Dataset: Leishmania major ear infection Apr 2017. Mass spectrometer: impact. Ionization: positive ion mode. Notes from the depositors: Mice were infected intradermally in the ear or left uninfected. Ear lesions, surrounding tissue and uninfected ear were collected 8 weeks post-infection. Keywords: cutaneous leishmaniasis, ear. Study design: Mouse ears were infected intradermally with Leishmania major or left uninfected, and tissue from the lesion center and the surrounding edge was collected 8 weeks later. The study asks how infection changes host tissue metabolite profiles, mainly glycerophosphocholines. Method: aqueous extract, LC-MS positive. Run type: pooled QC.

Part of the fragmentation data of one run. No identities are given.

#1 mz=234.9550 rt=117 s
{"x": [96.022,116.997,140.992,169.938,178.922,186.996,198.935,201.923,203.938,204.948,213.926,216.940,219.930,234.954],
 "RelativeIntensity": [15,12,13,26,13,15,15,15,25,65,15,21,12,100]}

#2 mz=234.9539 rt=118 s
{"x": [84.967,95.067,158.994,169.936,176.029,198.932,203.947,204.948,205.952,213.927,214.937,216.942,230.925,234.954],
 "RelativeIntensity": [10,11,11,20,11,11,42,35,12,17,11,19,13,100]}

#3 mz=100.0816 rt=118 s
{"x": [81.074,82.069,88.023,100.083],
 "RelativeIntensity": [10,15,16,100]}

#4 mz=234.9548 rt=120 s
{"x": [77.048,156.053,168.924,169.935,198.936,203.944,204.947,207.007,212.968,213.928,216.927,216.950,219.927,234.958],
 "RelativeIntensity": [16,18,13,14,12,18,24,14,15,12,14,13,11,100]}

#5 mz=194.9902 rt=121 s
{"x": [84.965,98.990,106.973,107.055,131.008,133.986,135.049,150.974,154.945,174.984,176.987,183.916,186.940,188.978],
 "RelativeIntensity": [37,25,26,20,14,14,14,18,38,14,18,19,16,100]}

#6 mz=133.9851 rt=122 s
{"x": [88.047,97.000,97.015,98.001,98.995,104.004,107.011,113.009,115.945,116.935,119.901,123.009,124.979,133.984],
 "RelativeIntensity": [12,8,17,10,9,46,12,17,7,10,12,8,11,100]}

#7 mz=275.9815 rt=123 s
{"x": [84.968,102.976,152.959,173.025,188.979,198.965,204.945,216.947,234.955,235.035,235.958,236.077,252.967,263.908],
 "RelativeIntensity": [26,9,10,6,9,7,9,15,100,7,11,8,29,7]}

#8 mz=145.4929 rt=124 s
{"x": [84.967,85.966,86.104,94.997,97.004,102.975,104.002,115.010,133.985,134.964,134.984,135.949,142.990,143.986],
 "RelativeIntensity": [28,5,7,5,10,4,18,5,57,5,4,5,100,6]}

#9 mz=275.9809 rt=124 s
{"x": [84.967,102.977,168.985,170.971,188.977,198.941,200.960,212.925,213.925,234.956,235.962,236.945,252.967,253.967],
 "RelativeIntensity": [16,13,9,11,14,10,7,7,13,100,12,7,60,10]}

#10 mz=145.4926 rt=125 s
{"x": [78.993,84.966,86.103,87.101,97.001,101.024,104.000,105.009,106.969,124.979,126.978,128.052,133.985,142.989],
 "RelativeIntensity": [4,16,10,3,11,3,5,4,5,15,3,6,35,100]}

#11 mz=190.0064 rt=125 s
{"x": [84.967,96.095,103.014,103.965,118.068,120.986,121.013,131.079,133.999,142.998,144.003,152.951,172.956,174.985],
 "RelativeIntensity": [100,8,7,10,6,12,7,7,11,7,19,7,7,8]}

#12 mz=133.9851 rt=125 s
{"x": [81.039,84.970,88.963,93.028,94.996,95.019,97.021,97.967,113.006,113.146,116.938,123.016,124.981,133.986],
 "RelativeIntensity": [8,8,8,8,10,6,8,7,7,8,17,13,8,100]}

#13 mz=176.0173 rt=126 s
{"x": [79.004,84.968,88.032,90.955,95.016,95.057,97.015,98.983,106.999,125.007,140.967,152.959,156.972,167.021],
 "RelativeIntensity": [35,100,18,46,25,18,90,19,33,44,20,36,45,18]}

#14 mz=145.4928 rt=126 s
{"x": [84.967,86.104,91.060,97.002,104.002,113.028,116.964,117.063,124.985,128.045,133.984,135.114,142.990,143.988],
 "RelativeIntensity": [13,7,4,5,10,5,4,5,4,4,47,4,100,7]}

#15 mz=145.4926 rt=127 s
{"x": [84.966,86.964,91.060,95.050,104.002,115.011,115.975,124.979,128.056,131.872,133.986,134.946,138.998,142.990],
 "RelativeIntensity": [13,3,4,3,7,4,4,7,5,3,46,3,5,100]}

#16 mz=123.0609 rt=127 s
{"x": [80.057,96.055,97.002,97.011,97.034,98.002,101.993,103.060,104.003,123.060],
 "RelativeIntensity": [100,10,4,6,7,5,6,4,24,56]}

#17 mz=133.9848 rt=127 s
{"x": [79.005,91.058,92.957,94.998,97.013,104.003,104.042,113.024,115.976,116.940,118.032,124.984,125.986,133.986],
 "RelativeIntensity": [14,18,12,27,79,100,14,17,16,20,11,44,16,86]}

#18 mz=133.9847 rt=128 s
{"x": [79.004,79.058,91.060,95.011,97.009,105.008,105.074,106.072,113.007,115.972,122.975,124.979,125.076,133.986],
 "RelativeIntensity": [11,6,11,5,13,6,11,6,5,10,5,10,5,100]}

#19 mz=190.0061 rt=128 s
{"x": [84.967,95.058,102.978,107.083,113.039,118.070,120.985,121.970,122.968,129.007,134.947,136.960,143.093,172.956],
 "RelativeIntensity": [100,6,13,11,7,6,15,18,6,6,11,8,6,7]}

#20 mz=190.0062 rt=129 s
{"x": [84.966,102.978,115.980,119.074,120.986,121.971,123.050,133.001,134.949,139.002,144.064,145.084,174.991,178.954],
 "RelativeIntensity": [100,8,7,12,19,12,6,10,6,6,7,6,8,6]}

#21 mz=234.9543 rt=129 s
{"x": [82.080,124.998,136.957,140.032,168.926,169.937,190.960,198.933,202.957,203.942,204.951,215.143,228.915,234.953],
 "RelativeIntensity": [12,13,14,12,11,20,19,26,13,30,16,13,13,100]}

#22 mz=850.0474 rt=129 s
{"x": [155.994,175.993,182.973,245.941,246.924,248.915,299.935,543.961,563.952,675.981,693.988,695.983,807.999,808.999],
 "RelativeIntensity": [8,15,8,34,10,9,11,8,11,25,9,10,100,24]}

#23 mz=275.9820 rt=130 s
{"x": [84.966,91.063,93.075,111.093,151.979,152.958,188.976,190.966,216.945,234.955,235.956,248.940,252.964,266.959],
 "RelativeIntensity": [85,19,16,13,16,15,24,16,22,100,19,17,30,22]}

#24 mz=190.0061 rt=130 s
{"x": [76.031,80.984,84.966,117.057,119.083,120.985,121.973,130.004,138.992,150.941,152.956,158.984,166.923,170.968],
 "RelativeIntensity": [9,11,100,13,12,19,11,11,9,10,23,11,11,22]}

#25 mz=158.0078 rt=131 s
{"x": [79.004,94.999,97.015,104.001,107.000,115.976,124.982,125.008,133.985,142.989,143.026,143.991,151.996,152.959],
 "RelativeIntensity": [9,2,17,9,4,3,7,13,35,100,2,8,8,6]}

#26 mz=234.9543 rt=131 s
{"x": [108.963,116.930,131.981,133.987,168.987,177.071,183.916,185.931,201.931,203.940,204.948,216.951,231.941,234.955],
 "RelativeIntensity": [11,10,17,10,8,10,18,11,16,48,17,13,13,100]}

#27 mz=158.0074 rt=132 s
{"x": [79.004,88.960,90.954,97.014,104.002,106.998,108.964,115.973,124.982,125.007,133.986,142.990,143.988,152.957],
 "RelativeIntensity": [7,3,5,27,7,4,5,5,7,7,34,100,13,4]}

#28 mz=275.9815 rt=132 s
{"x": [84.967,120.086,157.025,161.020,170.970,198.941,201.927,202.035,210.031,216.945,230.938,234.954,238.917,252.964],
 "RelativeIntensity": [16,13,10,9,15,12,12,11,10,22,15,100,10,86]}

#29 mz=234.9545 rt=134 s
{"x": [84.087,167.923,169.940,183.915,184.032,186.928,201.929,203.943,204.950,206.941,213.928,216.939,219.940,234.954],
 "RelativeIntensity": [15,16,13,12,12,13,13,24,19,12,16,23,15,100]}

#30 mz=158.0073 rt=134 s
{"x": [79.005,90.955,97.014,104.004,106.970,106.998,108.965,124.981,125.006,133.984,142.988,143.989,151.996,152.952],
 "RelativeIntensity": [11,15,34,13,6,13,7,10,14,27,100,8,6,7]}

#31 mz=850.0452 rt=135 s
{"x": [243.948,245.940,254.973,299.927,319.937,451.957,543.969,563.975,655.976,675.973,695.999,808.000,809.010,850.047],
 "RelativeIntensity": [8,16,8,18,15,8,7,8,10,27,10,100,21,11]}

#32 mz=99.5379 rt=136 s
{"x": [77.025,83.096,87.013,87.991,88.030,90.954,97.010,97.033],
 "RelativeIntensity": [44,15,80,59,92,66,58,100]}

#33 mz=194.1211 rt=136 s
{"x": [105.008,107.055,118.948,122.100,125.042,126.983,133.992,135.050,136.041,148.058,169.018,170.973,179.928,194.121],
 "RelativeIntensity": [4,60,4,4,4,4,8,100,6,4,4,4,4,33]}

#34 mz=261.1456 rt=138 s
{"x": [82.075,83.068,84.053,84.088,86.103,87.105,95.067,96.051,110.076,120.087,129.106,130.091,190.095,198.126],
 "RelativeIntensity": [10,24,30,100,37,10,10,10,50,42,36,13,11,11]}

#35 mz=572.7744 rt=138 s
{"x": [84.052,84.087,85.089,86.104,101.077,102.061,110.078,129.071,129.107,130.093,136.068,147.117,151.096,185.095],
 "RelativeIntensity": [46,100,9,10,12,28,41,12,56,10,21,11,10,12]}

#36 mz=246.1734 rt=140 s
{"x": [84.052,84.088,85.036,86.104,110.077,114.105,120.062,120.085,129.084,129.115,178.071,187.102,229.062,246.177],
 "RelativeIntensity": [6,35,100,14,16,4,4,5,4,4,4,5,4,12]}

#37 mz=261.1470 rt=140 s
{"x": [80.056,84.051,84.088,86.011,86.104,95.097,103.059,110.078,112.093,120.085,129.110,130.071,140.088,147.116],
 "RelativeIntensity": [5,79,100,8,39,6,7,29,12,22,14,7,6,5]}

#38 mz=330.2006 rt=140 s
{"x": [82.072,83.067,84.052,84.088,86.103,95.066,103.060,110.078,120.085,129.107,130.072,130.106,217.121,330.205],
 "RelativeIntensity": [6,11,43,100,46,11,8,35,20,32,7,9,9,9]}

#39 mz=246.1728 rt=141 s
{"x": [80.057,84.087,85.036,85.089,86.038,86.103,110.076,117.075,120.087,124.050,129.107,139.092,187.101,246.171],
 "RelativeIntensity": [3,29,100,3,4,8,5,4,4,3,5,3,6,11]}

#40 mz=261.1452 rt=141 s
{"x": [84.052,84.087,86.013,86.103,91.063,103.059,110.081,118.071,120.086,129.102,146.062,152.114,254.964,259.153],
 "RelativeIntensity": [100,48,14,61,7,7,8,7,44,11,8,7,8,7]}

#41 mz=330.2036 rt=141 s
{"x": [83.066,84.052,84.088,86.104,87.108,102.062,110.077,120.086,129.107,147.116,167.086,217.123,229.159,330.208],
 "RelativeIntensity": [8,31,100,70,9,21,48,28,24,9,9,31,14,12]}

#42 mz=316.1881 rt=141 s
{"x": [81.076,83.068,84.052,84.088,86.103,102.097,110.077,112.093,120.084,128.114,129.108,130.091,136.079,156.078],
 "RelativeIntensity": [15,13,45,100,65,48,60,19,20,11,29,9,12,13]}

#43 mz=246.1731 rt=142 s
{"x": [84.053,84.088,85.035,86.038,86.102,103.059,110.076,120.086,129.109,144.103,186.950,187.103,191.204,246.172],
 "RelativeIntensity": [3,14,100,9,3,2,4,3,2,3,2,5,2,24]}

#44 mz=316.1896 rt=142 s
{"x": [79.062,81.076,83.069,84.053,84.088,86.104,95.069,102.097,103.059,110.079,115.046,120.087,123.122,129.110],
 "RelativeIntensity": [11,20,12,20,100,64,12,75,13,42,18,27,14,22]}

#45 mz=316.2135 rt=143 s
{"x": [79.062,81.077,82.075,84.050,84.088,86.103,95.068,102.097,110.076,115.044,120.088,123.123,129.107,316.212],
 "RelativeIntensity": [11,51,11,11,88,34,10,100,23,8,26,29,9,13]}

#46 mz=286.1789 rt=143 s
{"x": [84.088,86.103,91.062,95.067,110.076,112.094,120.086,127.090,129.108,130.070,132.087,159.097,175.124,244.171],
 "RelativeIntensity": [71,47,9,11,100,10,18,10,15,9,8,17,9,10]}

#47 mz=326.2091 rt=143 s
{"x": [83.066,84.051,84.088,86.103,95.054,110.078,111.067,120.086,129.108,139.056,213.129,215.140,229.156,326.205],
 "RelativeIntensity": [18,23,100,88,12,35,15,39,28,14,15,14,12,12]}

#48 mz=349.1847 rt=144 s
{"x": [79.063,84.052,84.088,85.038,86.104,88.045,91.062,93.052,110.078,120.085,121.090,129.107,141.074,349.185],
 "RelativeIntensity": [9,28,91,8,58,12,9,8,48,32,9,22,8,100]}

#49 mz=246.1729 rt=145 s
{"x": [79.050,84.088,85.036,86.037,86.103,103.047,111.049,129.106,144.106,145.109,165.063,186.088,187.103,246.173],
 "RelativeIntensity": [2,5,100,6,10,3,1,2,3,2,2,2,7,16]}

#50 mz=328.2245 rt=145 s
{"x": [79.064,83.067,84.053,84.088,86.103,91.060,95.069,96.076,110.076,120.085,128.045,215.141,229.157,328.224],
 "RelativeIntensity": [21,26,55,100,99,23,25,24,43,87,29,52,62,26]}

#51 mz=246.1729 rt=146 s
{"x": [84.086,85.036,86.109,91.064,97.016,102.061,125.025,144.109,148.063,156.083,187.103,201.941,227.090,246.174],
 "RelativeIntensity": [12,100,4,4,6,5,5,6,5,8,7,5,9,27]}

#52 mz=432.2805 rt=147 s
{"x": [83.069,84.052,84.088,85.045,86.103,89.066,102.061,103.060,110.077,120.087,129.107,141.107,159.098,187.114],
 "RelativeIntensity": [9,44,100,10,98,14,11,9,46,42,42,17,19,8]}

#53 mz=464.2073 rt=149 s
{"x": [76.029,79.063,83.055,84.052,84.088,86.104,110.077,120.087,129.109,139.117,142.038,179.051,233.067,308.092],
 "RelativeIntensity": [38,18,55,100,46,65,27,33,24,69,15,24,14,38]}

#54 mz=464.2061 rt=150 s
{"x": [76.029,82.074,83.056,84.053,84.088,86.104,110.077,120.086,125.003,129.108,130.055,136.080,139.117,162.026],
 "RelativeIntensity": [69,14,31,35,91,100,48,63,26,24,24,17,40,26]}

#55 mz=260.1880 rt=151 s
{"x": [81.096,83.059,84.089,85.036,86.011,86.041,86.105,91.059,91.996,105.054,130.073,144.110,184.034,260.190],
 "RelativeIntensity": [6,11,16,100,9,13,10,8,8,6,7,11,7,20]}

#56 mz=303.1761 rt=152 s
{"x": [81.039,85.036,86.997,95.068,97.009,105.077,107.066,108.074,115.078,126.042,129.036,240.152,241.055,286.158],
 "RelativeIntensity": [20,100,32,49,21,21,21,24,21,32,23,21,21,21]}

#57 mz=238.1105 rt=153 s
{"x": [79.060,81.077,91.060,103.060,105.048,107.056,120.086,121.086,162.101,166.088,167.096,174.987,203.946,219.114],
 "RelativeIntensity": [8,7,10,18,7,7,100,13,7,7,7,8,9,7]}

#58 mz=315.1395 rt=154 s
{"x": [80.056,81.077,86.013,91.061,112.027,113.012,124.028,132.015,138.061,142.037,164.076,170.032,178.097,226.095],
 "RelativeIntensity": [14,40,19,16,27,14,27,14,16,22,11,100,15,29]}

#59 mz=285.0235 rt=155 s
{"x": [80.057,85.036,92.056,93.059,108.050,109.053,110.066,111.071,120.063,130.022,132.021,156.016,157.020,285.023],
 "RelativeIntensity": [8,1,100,4,75,3,23,1,2,9,1,32,3,10]}

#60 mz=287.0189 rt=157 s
{"x": [74.990,80.057,81.064,92.056,93.062,99.019,108.051,109.051,110.068,114.044,128.042,153.081,156.017,240.196],
 "RelativeIntensity": [8,14,8,66,9,9,100,7,13,7,7,9,25,8]}
